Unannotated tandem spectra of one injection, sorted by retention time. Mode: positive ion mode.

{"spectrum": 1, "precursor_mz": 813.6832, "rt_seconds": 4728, "peakList": [[183.9139,100],[541.3168,1],[577.1824,1],[628.5239,11],[630.9912,1],[673.4366,2],[674.2750,1],[695.8307,1],[725.6028,1],[739.5914,1],[752.0729,1],[753.3965,3],[754.6299,4],[755.6799,3],[758.0436,1],[769.4077,1],[777.8016,1],[778.8127,2],[795.6699,40],[796.6798,3]]}

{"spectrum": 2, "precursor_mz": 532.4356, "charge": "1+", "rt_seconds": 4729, "peakList": [[127.0892,3],[326.3114,3],[328.0058,4],[331.3008,5],[350.1779,4],[391.3941,3],[402.2721,4],[403.2387,4],[415.3483,4],[427.2632,4],[433.3205,54],[447.2885,3],[456.4681,5],[460.2957,3],[469.3414,5],[472.4553,9],[473.4657,4],[474.3073,10],[475.5010,4],[476.4232,4],[488.4510,4],[489.3982,3],[490.5600,8],[497.4297,8],[514.3395,79],[515.3705,100],[516.3026,6],[523.5428,3]]}

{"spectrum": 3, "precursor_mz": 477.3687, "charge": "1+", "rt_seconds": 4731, "peakList": [[109.0949,3],[123.0692,3],[151.1217,4],[235.1065,4],[253.1523,4],[271.0845,3],[295.0615,5],[305.3063,3],[329.2623,4],[331.3126,3],[349.3357,3],[369.1042,3],[370.0656,10],[377.3477,3],[389.3272,9],[403.2070,9],[415.3878,4],[417.3207,16],[419.2273,14],[420.0102,4],[421.3839,9],[431.3468,6],[433.3777,4],[441.5103,9],[442.3969,5],[459.3973,100],[460.1941,58],[468.7887,5]]}

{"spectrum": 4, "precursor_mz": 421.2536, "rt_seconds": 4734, "peakList": [[127.1061,7],[128.0932,6],[149.0880,4],[154.9642,4],[183.1213,4],[221.2182,5],[227.1295,5],[239.2171,3],[263.2011,3],[275.2721,3],[276.1567,9],[277.2182,10],[291.2404,9],[295.2073,10],[309.2480,11],[321.2372,5],[333.3471,6],[359.3265,5],[361.2880,15],[362.2400,4],[363.2909,14],[375.2890,11],[379.1438,8],[385.4142,16],[386.3341,5],[402.4636,6],[403.3571,100],[404.3243,23]]}

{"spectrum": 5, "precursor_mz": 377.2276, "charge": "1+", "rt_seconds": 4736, "peakList": [[95.1154,7],[97.0523,11],[98.9952,13],[100.1379,23],[101.0617,9],[109.0598,7],[111.0462,8],[113.1231,7],[115.0339,11],[123.1619,13],[137.0717,6],[140.8447,7],[157.0770,6],[248.1395,9],[292.8259,6],[315.2138,8],[318.1740,17],[319.3856,15],[320.2817,16],[332.2960,9],[336.2850,9],[342.2890,5],[343.1677,7],[359.2733,18],[360.2548,100],[361.2251,50],[362.1114,9],[364.1018,5]]}

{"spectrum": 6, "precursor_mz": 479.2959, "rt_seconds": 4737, "peakList": [[109.0334,4],[123.0425,5],[137.1096,4],[139.0592,4],[151.1612,5],[165.1436,3],[176.9900,3],[251.1405,3],[291.2102,4],[323.3621,3],[335.2966,4],[347.2791,4],[349.2480,6],[377.2989,3],[380.3647,5],[391.3113,5],[403.1884,3],[405.2037,6],[419.2375,20],[420.2937,5],[421.2816,11],[423.2722,4],[433.4025,19],[434.2683,49],[436.4380,3],[443.4398,12],[461.3445,100],[462.2654,18]]}

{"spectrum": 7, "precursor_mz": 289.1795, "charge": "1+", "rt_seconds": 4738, "peakList": [[107.1161,18],[109.0572,5],[123.0935,4],[145.1108,5],[156.1145,4],[161.1425,6],[165.0541,4],[173.0710,7],[189.1313,4],[191.1524,6],[201.2002,4],[205.0733,14],[213.2090,9],[215.2574,6],[227.2036,7],[228.2587,16],[229.0510,55],[230.2198,13],[231.1735,8],[243.2340,6],[244.1789,6],[245.2229,5],[247.2003,8],[253.2722,11],[255.2287,3],[260.1443,7],[271.1613,100],[272.1841,42]]}

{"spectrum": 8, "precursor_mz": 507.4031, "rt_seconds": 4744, "peakList": [[224.9798,4],[253.1180,3],[290.1492,2],[295.1313,2],[345.1810,2],[377.3046,3],[389.2464,2],[393.2873,2],[407.3429,4],[408.2579,4],[417.3655,3],[419.3366,4],[433.2745,3],[435.3741,3],[443.3796,3],[447.3985,17],[448.3353,17],[449.3455,9],[450.0110,13],[451.0841,3],[461.3958,16],[462.3552,98],[463.4804,3],[465.4208,4],[471.4738,12],[477.3745,3],[489.3695,100],[490.5136,6]]}

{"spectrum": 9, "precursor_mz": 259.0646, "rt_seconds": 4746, "peakList": [[73.9243,4],[110.0098,6],[117.1047,9],[123.1161,12],[135.1151,5],[137.0811,7],[157.0237,14],[159.0935,14],[171.0248,3],[175.1909,17],[177.2199,7],[184.1407,10],[185.0907,9],[199.1677,39],[200.0133,6],[201.0897,20],[202.2048,4],[213.1778,7],[215.1027,4],[216.1644,12],[217.1094,47],[218.1342,7],[223.0592,15],[227.2030,4],[231.1288,19],[241.1856,100],[242.2194,37],[245.2740,4]]}

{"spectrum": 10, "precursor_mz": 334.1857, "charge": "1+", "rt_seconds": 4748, "peakList": [[97.0723,43],[99.0466,13],[101.0317,38],[109.0867,25],[111.1130,18],[113.0467,27],[115.0742,31],[123.1382,20],[125.1527,10],[127.0743,9],[141.1046,12],[149.1173,20],[167.1938,20],[168.9908,24],[171.1251,21],[204.1958,9],[242.9229,8],[257.1652,11],[271.2459,13],[274.1887,33],[275.0788,10],[289.2215,21],[291.2170,11],[292.1979,7],[299.2028,15],[315.3728,8],[316.2546,65],[317.1302,100]]}

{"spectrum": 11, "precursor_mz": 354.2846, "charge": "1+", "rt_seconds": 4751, "peakList": [[103.0411,100],[175.0591,67],[335.1714,1],[336.3560,7],[337.2175,31]]}

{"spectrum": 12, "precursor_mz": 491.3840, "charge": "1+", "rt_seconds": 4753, "peakList": [[192.9966,5],[195.1462,4],[329.2298,5],[333.2958,4],[337.2731,4],[361.3353,5],[375.3903,5],[391.2183,4],[392.3733,20],[393.3353,3],[403.2355,8],[415.3863,3],[417.3609,5],[419.3440,5],[431.2831,23],[432.3014,3],[433.2745,14],[435.1383,26],[445.4331,10],[446.4258,6],[448.5495,4],[449.8939,4],[455.3659,10],[456.3906,4],[472.5457,5],[473.4803,100],[474.3739,15],[482.8067,10]]}

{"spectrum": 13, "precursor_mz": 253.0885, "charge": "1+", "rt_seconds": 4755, "peakList": [[90.9161,2],[95.0857,3],[100.1121,7],[108.9265,67],[109.1012,4],[116.9679,8],[123.0805,3],[123.1168,3],[126.9370,14],[132.9628,21],[137.0961,2],[149.1324,4],[150.9732,6],[168.9839,100],[177.1275,3],[179.0677,2],[193.0026,2],[193.0207,2],[193.1305,2],[193.1591,2],[195.0357,8],[195.1007,4],[211.0307,18],[211.1532,3],[217.1584,4],[235.1298,2],[235.1458,2],[235.1657,3]]}

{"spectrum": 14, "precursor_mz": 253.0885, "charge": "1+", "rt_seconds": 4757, "peakList": [[109.1200,1],[111.1436,4],[121.1131,1],[123.1471,4],[125.1643,2],[139.1524,3],[141.1087,1],[147.1346,1],[151.0224,2],[153.1569,2],[165.1321,3],[169.0050,8],[175.1376,3],[177.1384,2],[179.1979,4],[183.1928,1],[189.1482,2],[193.0006,14],[195.0383,25],[195.8567,2],[197.1865,2],[207.2545,5],[210.9824,100],[211.8650,2],[217.2274,11],[225.2301,2],[235.1533,51],[235.9365,5]]}

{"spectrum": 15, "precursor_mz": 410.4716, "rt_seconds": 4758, "peakList": [[100.0561,2],[123.0611,1],[164.1054,1],[216.9758,5],[280.2525,1],[295.1657,1],[311.2692,1],[323.1834,1],[350.1200,2],[351.1624,1],[352.2885,1],[353.1205,1],[365.2953,1],[369.1497,1],[374.2566,1],[375.2924,1],[392.2868,10],[393.2875,6],[410.4751,100]]}

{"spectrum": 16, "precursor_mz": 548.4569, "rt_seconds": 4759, "peakList": [[253.1509,4],[305.2214,14],[306.2504,18],[363.3026,4],[392.4365,4],[416.2164,4],[417.3072,6],[418.2345,8],[419.0815,4],[448.3963,11],[449.4604,40],[471.3158,5],[475.3113,9],[476.4134,7],[485.4589,4],[487.7112,4],[488.4664,15],[490.3358,20],[491.2914,7],[493.1664,6],[503.6917,6],[505.5215,4],[506.7061,6],[512.5263,10],[513.3335,13],[530.4952,100],[531.4390,50],[540.1293,10]]}

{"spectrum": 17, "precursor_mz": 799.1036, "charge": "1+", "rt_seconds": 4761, "peakList": [[100.1119,16],[124.9998,5],[146.9814,11],[184.0730,100],[185.0744,6],[219.2416,5],[278.8502,4],[302.0086,4],[313.9300,6],[314.9222,21],[358.0055,5],[405.0502,4],[428.9236,5],[429.0635,15],[442.1750,4],[641.7740,5],[664.6484,5],[677.3954,5],[780.7212,4],[793.9398,4]]}

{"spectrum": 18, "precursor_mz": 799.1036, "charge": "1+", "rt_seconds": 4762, "peakList": [[183.9998,20],[429.0222,12],[481.2403,6],[524.5894,11],[525.5652,8],[538.1772,7],[547.4440,8],[552.5865,6],[553.5228,6],[604.9741,9],[617.1611,6],[639.4248,8],[656.4176,6],[657.7500,8],[658.8428,6],[669.5381,7],[710.9958,6],[737.9647,17],[739.5688,100],[740.5747,47],[741.6855,9],[742.9999,6],[755.5557,16],[756.6149,13],[762.5690,8],[763.6462,9],[780.8065,58],[781.8163,67]]}

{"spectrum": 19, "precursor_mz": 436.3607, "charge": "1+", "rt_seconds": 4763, "peakList": [[100.1081,81],[113.1189,2],[123.1291,3],[192.8961,2],[253.2349,2],[292.2447,2],[322.9475,6],[324.1065,5],[324.9617,9],[337.3740,3],[347.3722,2],[348.2843,2],[359.2502,2],[376.2230,6],[377.2420,3],[378.3127,5],[379.2604,3],[380.2760,3],[391.2912,100],[392.3116,2],[394.3557,4],[400.3958,3],[401.2868,3],[408.3709,2],[417.4380,3],[418.3905,37],[419.3623,12],[420.0481,2]]}

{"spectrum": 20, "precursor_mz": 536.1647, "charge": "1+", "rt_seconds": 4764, "peakList": [[95.0852,1],[100.1121,9],[109.1014,1],[147.0654,6],[149.0447,58],[167.0552,11],[221.0839,13],[223.0632,10],[225.0423,4],[239.0939,5],[281.0509,82],[283.0286,2],[299.0616,100],[302.9071,1],[326.9658,7],[341.0177,11],[344.9761,22],[355.0689,2],[359.0282,15],[415.0363,47],[417.8556,5],[476.8696,6],[503.1074,2]]}

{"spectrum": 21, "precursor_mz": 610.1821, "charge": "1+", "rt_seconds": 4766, "peakList": [[100.1122,5],[147.0654,2],[149.0447,18],[167.0553,4],[221.0839,31],[225.0423,3],[239.0946,12],[255.2333,1],[266.9989,6],[281.0510,15],[283.2628,8],[285.0094,33],[299.0616,20],[311.2946,2],[339.0375,1],[344.9758,5],[355.0694,100],[400.9846,11],[415.0366,12],[418.9943,6],[489.0562,2]]}

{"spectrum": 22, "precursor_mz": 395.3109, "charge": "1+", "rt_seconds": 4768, "peakList": [[95.0930,4],[109.0910,6],[111.1032,7],[123.0744,12],[125.1188,7],[137.0848,4],[151.0960,10],[165.0836,7],[179.1760,5],[191.1981,5],[193.1663,6],[233.2732,6],[235.1758,5],[239.0829,4],[281.0618,6],[283.1772,6],[307.1770,8],[317.3772,6],[321.2639,4],[333.2020,4],[335.2136,30],[337.2758,7],[349.3604,7],[351.2860,4],[353.2320,5],[359.3109,14],[377.2678,100],[378.2485,19]]}

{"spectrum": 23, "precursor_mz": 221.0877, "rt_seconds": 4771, "peakList": [[90.9524,1],[102.9523,1],[104.9680,3],[116.9680,2],[118.9836,33],[132.9992,2],[136.9942,1],[160.9263,1],[161.0304,29],[179.0410,9],[203.1424,1],[203.1795,1],[221.0877,100]]}

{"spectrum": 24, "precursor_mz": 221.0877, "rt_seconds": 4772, "peakList": [[95.1180,3],[119.0634,5],[121.1293,4],[123.0867,16],[125.0795,2],[133.0349,7],[135.0908,3],[137.0720,4],[139.1022,2],[145.1789,2],[147.0527,11],[149.0077,5],[151.1107,10],[161.0387,40],[162.0081,2],[163.1367,25],[164.0417,4],[165.0625,17],[175.1549,28],[177.0671,12],[179.0789,27],[179.9524,2],[185.2330,4],[193.1483,13],[202.0667,3],[203.0983,100],[204.0511,10],[218.0183,2]]}

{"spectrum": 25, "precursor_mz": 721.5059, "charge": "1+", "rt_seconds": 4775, "peakList": [[100.1119,7],[127.8832,3],[184.0729,100],[185.0762,15],[200.9409,3],[311.1813,3],[358.2647,4],[416.6619,3],[428.2460,4],[536.8870,4],[590.5407,4],[661.4077,4]]}

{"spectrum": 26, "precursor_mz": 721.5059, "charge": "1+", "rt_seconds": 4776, "peakList": [[184.0593,29],[184.9450,8],[253.1436,6],[320.9721,7],[349.2350,7],[419.3030,7],[465.2748,9],[475.3795,9],[477.4116,8],[493.3217,6],[517.3952,7],[559.3699,6],[575.3260,11],[591.3654,8],[605.7917,7],[623.4438,7],[645.4662,14],[646.4181,7],[647.6095,8],[657.6733,8],[660.9269,11],[661.5443,47],[663.4442,22],[676.7747,7],[684.9360,8],[702.7737,14],[703.6326,100],[704.6167,34]]}

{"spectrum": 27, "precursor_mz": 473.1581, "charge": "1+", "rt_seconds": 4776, "peakList": [[90.9456,1],[95.0850,2],[100.1122,4],[103.0751,7],[109.1014,2],[116.9679,38],[118.9817,1],[123.0423,2],[134.9776,4],[135.0710,1],[135.1178,2],[151.9977,2],[181.0829,2],[193.0817,2],[194.1857,1],[195.0356,100],[195.0990,2],[209.0782,4],[237.0828,13],[255.1204,3],[267.1187,3],[305.0937,5],[341.1655,2],[361.1554,12],[417.2185,5]]}

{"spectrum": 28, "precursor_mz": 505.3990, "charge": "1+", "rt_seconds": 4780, "peakList": [[174.1621,6],[239.2357,6],[247.0792,5],[281.1066,10],[300.1211,6],[342.0622,6],[342.9550,10],[364.3990,8],[369.2530,6],[375.2822,6],[387.4185,6],[407.2186,6],[417.3327,11],[419.2004,9],[429.3218,11],[443.2819,12],[445.2665,29],[447.1770,45],[447.9911,7],[459.4845,12],[460.3611,17],[463.4338,6],[469.5057,20],[471.2949,7],[486.5326,15],[487.4673,100],[488.6669,28],[496.8296,15]]}

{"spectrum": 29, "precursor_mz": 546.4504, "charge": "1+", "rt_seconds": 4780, "peakList": [[235.1993,1],[259.1511,1],[289.1670,1],[315.2751,1],[335.2514,1],[416.3537,1],[428.5085,3],[447.3036,100],[448.2027,1],[470.4692,1],[483.4298,1],[484.5749,1],[488.1072,2],[510.5021,1],[511.3766,1],[528.4840,7],[529.4407,19]]}

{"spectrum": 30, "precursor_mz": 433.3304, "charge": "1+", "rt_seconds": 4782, "peakList": [[85.1224,33],[99.0733,15],[127.0847,65],[141.1075,68],[148.9560,19],[166.9857,2],[208.9420,5],[210.9518,8],[273.7839,2],[275.1211,100],[288.0112,6],[289.1144,96],[293.1524,30],[307.1714,28],[318.9441,8],[320.2182,2],[320.9407,55],[321.8053,5],[322.9302,41],[323.9514,2],[345.1353,6],[373.4339,4],[375.3290,3],[389.2897,2],[397.4417,2],[414.4301,3],[415.3821,24],[416.3135,7]]}

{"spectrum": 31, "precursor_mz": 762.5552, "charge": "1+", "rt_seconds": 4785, "peakList": [[100.1122,100],[124.9998,2],[184.0732,89],[185.0768,3],[495.2659,10],[551.3278,16],[607.3904,9],[663.4550,2]]}

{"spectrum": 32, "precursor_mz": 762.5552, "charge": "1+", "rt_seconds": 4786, "peakList": [[183.9818,20],[184.9617,1],[505.2235,1],[607.3782,8],[663.4578,100],[664.3296,2],[702.6638,2],[726.9609,1],[727.7495,1],[743.8647,2],[744.6946,7],[745.6965,4]]}

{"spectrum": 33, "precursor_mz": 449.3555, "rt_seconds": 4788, "peakList": [[86.0955,12],[99.0720,23],[123.1047,7],[141.1018,100],[142.1122,69],[143.1833,16],[149.0403,5],[150.0123,4],[151.0478,6],[289.2181,34],[290.1725,97],[291.1381,100],[291.7550,4],[307.2480,8],[308.1987,32],[309.2105,40],[319.2049,4],[361.4466,6],[375.3371,3],[389.2571,14],[391.3361,11],[403.3888,5],[407.1671,4],[413.4494,11],[421.3864,4],[431.3493,78],[432.2646,13],[433.1217,12]]}

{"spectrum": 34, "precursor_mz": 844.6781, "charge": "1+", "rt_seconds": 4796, "peakList": [[183.9549,100],[184.9088,5],[393.1136,3],[448.4480,2],[573.5265,4],[580.5705,2],[587.6292,1],[588.6956,2],[593.5239,1],[610.8728,1],[659.5603,5],[674.7068,2],[686.7670,1],[703.7821,2],[727.7438,3],[744.8793,2],[756.8306,2],[771.1016,2],[784.7413,8],[785.7258,2],[786.8564,3],[797.1940,2],[798.6824,3],[808.7495,2],[809.6699,3],[812.6561,2],[826.8025,35],[827.7384,6]]}

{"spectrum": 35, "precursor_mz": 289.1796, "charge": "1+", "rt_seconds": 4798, "peakList": [[106.0634,54],[107.1318,34],[149.1715,7],[151.1931,6],[165.0728,5],[177.1530,10],[179.1656,7],[189.1328,6],[191.1522,8],[195.2029,6],[205.1977,10],[207.1152,8],[225.1786,5],[227.2241,13],[229.0901,61],[230.0907,23],[231.1781,15],[233.2642,12],[243.3055,9],[244.1638,10],[245.1790,11],[247.2119,11],[253.3105,7],[254.2304,5],[261.1425,4],[271.2625,100],[272.1872,42],[279.9796,5]]}

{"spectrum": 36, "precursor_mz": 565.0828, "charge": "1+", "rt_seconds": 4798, "peakList": [[95.0857,97],[97.0756,28],[97.1014,69],[100.1120,85],[109.1009,49],[110.1037,39],[111.1179,28],[123.0802,43],[123.1171,62],[151.1229,33],[267.2663,85],[282.2782,74],[289.2261,28],[310.3087,100],[325.3281,26],[367.1213,31],[373.2045,26],[449.0297,26]]}

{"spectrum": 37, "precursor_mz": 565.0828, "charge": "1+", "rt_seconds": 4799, "peakList": [[239.0466,5],[267.2654,7],[281.2383,11],[299.2206,7],[309.2813,9],[327.3163,5],[337.3109,5],[371.0502,100],[419.3045,6],[435.2068,5],[447.5136,5],[465.3312,9],[477.3535,8],[491.3727,14],[504.3402,15],[505.4242,23],[506.3522,8],[507.3485,16],[508.6774,5],[519.4398,6],[520.7184,11],[529.4949,15],[530.4984,5],[546.4294,34],[547.4364,88],[548.4673,19],[549.4164,5],[556.9461,5]]}

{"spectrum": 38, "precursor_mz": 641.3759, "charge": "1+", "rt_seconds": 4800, "peakList": [[195.0003,28],[271.0653,9],[283.1632,24],[284.2420,10],[293.2105,7],[309.1304,9],[311.1181,9],[397.2670,7],[409.2601,9],[427.1662,12],[466.3419,8],[469.3967,11],[495.0074,9],[511.3558,16],[535.2717,7],[565.4985,9],[575.1327,8],[580.7726,11],[581.5244,24],[582.8651,15],[583.5259,13],[595.9463,9],[599.2848,15],[605.5436,15],[622.7309,22],[623.6657,100],[624.6053,25],[632.1032,9]]}

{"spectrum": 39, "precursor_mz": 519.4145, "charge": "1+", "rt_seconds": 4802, "peakList": [[253.1161,5],[255.1324,5],[273.9259,5],[313.1707,9],[327.2927,5],[333.1792,5],[371.3196,5],[387.3043,7],[389.3467,4],[405.3394,4],[419.3549,6],[420.4588,13],[431.5098,7],[443.4944,7],[445.3397,12],[456.4260,6],[459.3672,19],[461.3341,25],[473.4752,6],[474.3725,5],[475.4665,5],[477.4336,5],[483.4727,12],[484.4229,8],[500.8623,17],[501.5107,100],[502.3662,27],[503.2822,11]]}

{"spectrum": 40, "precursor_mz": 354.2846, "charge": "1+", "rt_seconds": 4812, "peakList": [[103.0598,100],[175.0702,69],[336.3978,7],[337.2366,32]]}

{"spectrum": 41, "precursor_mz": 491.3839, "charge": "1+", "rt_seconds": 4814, "peakList": [[239.1977,3],[295.3019,4],[329.2615,3],[333.1526,6],[361.2489,4],[377.2064,5],[379.2473,3],[391.3753,7],[392.3433,6],[403.2228,15],[415.2426,5],[417.2364,6],[431.2272,26],[432.1011,3],[433.3773,17],[434.4074,3],[435.1843,15],[445.4112,8],[446.4446,7],[447.5414,4],[449.1681,5],[450.0125,5],[452.9242,4],[455.3168,11],[456.1882,4],[473.3343,100],[474.4625,14],[482.9256,11]]}

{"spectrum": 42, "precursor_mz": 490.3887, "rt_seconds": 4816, "peakList": [[123.0810,8],[149.8944,5],[183.0579,5],[331.1602,5],[358.1303,5],[360.1382,7],[377.3739,5],[390.3685,10],[391.2204,100],[401.1619,7],[403.1799,9],[405.1966,6],[414.2689,6],[427.3522,9],[430.2491,28],[431.3642,6],[432.3277,13],[434.3966,10],[435.2169,9],[445.3270,43],[448.2007,8],[449.9989,9],[455.2880,24],[471.7030,13],[472.4877,98],[473.3651,64],[481.4132,10],[490.3922,82]]}

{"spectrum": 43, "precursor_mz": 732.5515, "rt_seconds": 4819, "peakList": [[183.9844,100],[233.0702,2],[367.2117,2],[425.2918,2],[441.3080,2],[491.4070,2],[496.2419,2],[528.3334,2],[546.6656,2],[591.5433,6],[614.4420,2],[632.8624,2],[633.6636,2],[634.7485,2],[644.4711,2],[651.0876,2],[655.3088,2],[670.7180,2],[672.4805,6],[673.5284,3],[674.7200,5],[675.7581,2],[686.7855,2],[690.5931,2],[696.5990,6],[697.6163,3],[714.5530,48],[715.5978,25]]}

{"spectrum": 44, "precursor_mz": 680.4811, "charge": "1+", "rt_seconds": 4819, "peakList": [[100.1121,85],[108.8527,5],[184.9142,6],[332.8711,7],[353.7238,5],[494.2508,24],[496.2635,16],[512.2659,12],[549.3073,19],[550.3159,100],[552.3463,9],[568.3283,11],[605.3779,10],[606.3781,84],[662.4368,22]]}

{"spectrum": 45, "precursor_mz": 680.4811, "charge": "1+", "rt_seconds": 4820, "peakList": [[249.2644,2],[405.3609,3],[449.3513,4],[477.5408,2],[487.0397,5],[492.4120,3],[495.4704,3],[537.5334,3],[563.5768,2],[568.4669,4],[581.4709,3],[595.5143,3],[604.5626,4],[606.4956,6],[608.4835,5],[621.3862,3],[622.3806,6],[623.3972,9],[624.4006,27],[625.0279,5],[626.9842,8],[634.4331,3],[635.5424,3],[645.0189,8],[645.7299,9],[652.9348,2],[662.5225,100],[663.5925,33]]}

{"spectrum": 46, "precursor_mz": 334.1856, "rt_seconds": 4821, "peakList": [[95.0855,34],[97.0647,98],[99.0441,38],[101.1344,25],[107.1073,28],[108.8455,31],[109.0654,46],[113.0596,58],[115.0756,42],[121.1000,41],[122.0967,31],[123.0813,34],[123.1157,36],[133.0868,31],[137.0961,48],[180.7977,33],[193.0731,33],[316.1886,92],[316.2280,100],[326.8652,31]]}

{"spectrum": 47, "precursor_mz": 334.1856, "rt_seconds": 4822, "peakList": [[95.0676,8],[97.0309,34],[99.0531,14],[101.0802,39],[109.0663,15],[111.0312,17],[113.0528,34],[115.0194,23],[123.0923,16],[131.0296,9],[141.0528,12],[149.0024,25],[155.0881,9],[157.0080,8],[167.0573,16],[169.0529,20],[171.0608,27],[185.0985,8],[204.2111,14],[267.1737,15],[274.2019,28],[276.2125,9],[289.2269,14],[291.1528,10],[292.1793,14],[299.1567,16],[316.2113,54],[317.1208,100]]}

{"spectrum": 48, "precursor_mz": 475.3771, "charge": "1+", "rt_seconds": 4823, "peakList": [[99.0977,12],[141.1112,14],[149.0235,8],[155.0155,10],[169.1653,15],[237.1159,6],[238.0455,10],[239.0441,5],[269.1584,4],[285.1364,5],[289.1581,23],[303.2090,18],[307.2430,10],[317.1868,20],[321.2179,5],[335.1827,6],[363.1943,9],[387.3519,7],[401.2972,4],[403.3177,5],[415.3741,11],[417.3565,9],[418.4091,6],[419.2367,100],[429.4150,4],[439.2762,9],[457.3404,72],[458.3460,20]]}

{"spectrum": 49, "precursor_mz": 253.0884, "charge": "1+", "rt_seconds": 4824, "peakList": [[95.0854,3],[100.1121,8],[107.0858,2],[108.9265,64],[109.1011,4],[111.0807,2],[113.0598,2],[116.9678,7],[121.1010,2],[123.0807,3],[123.1168,2],[126.9371,15],[132.9628,19],[149.1324,3],[150.9550,2],[150.9733,5],[168.9838,100],[177.1270,3],[179.0679,3],[193.1245,2],[195.0356,7],[195.1004,3],[211.0306,17],[211.1533,3],[217.1584,3],[235.1464,2],[235.1648,3],[235.2036,2]]}

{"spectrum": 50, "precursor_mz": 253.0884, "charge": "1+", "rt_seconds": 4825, "peakList": [[111.0968,3],[115.0739,1],[123.0466,3],[127.0602,1],[135.0424,1],[137.1455,3],[141.1486,2],[147.1175,2],[150.9836,4],[167.1408,2],[168.9830,8],[175.1275,1],[176.9693,3],[179.1914,3],[181.1848,1],[189.1167,2],[193.0211,14],[194.9879,24],[197.0892,3],[199.0505,1],[207.1751,5],[209.1652,1],[210.9719,100],[217.1191,8],[221.1714,1],[225.1659,4],[235.1183,51],[236.1352,3]]}

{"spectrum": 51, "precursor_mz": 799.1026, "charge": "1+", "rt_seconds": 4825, "peakList": [[100.1119,13],[146.9818,16],[153.1253,5],[181.0831,5],[184.0728,100],[185.0774,10],[314.9225,10],[358.1096,5],[425.1964,5],[429.0641,40],[590.5236,5],[593.5869,7],[627.3693,6],[662.7764,5],[675.1918,4],[739.5700,7]]}

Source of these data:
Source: Mus musculus
Acquired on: LTQ Orbitrap Velos Pro
Time: 7 days
Treatment: mock inoculation (PBS)
Material: lung
Method: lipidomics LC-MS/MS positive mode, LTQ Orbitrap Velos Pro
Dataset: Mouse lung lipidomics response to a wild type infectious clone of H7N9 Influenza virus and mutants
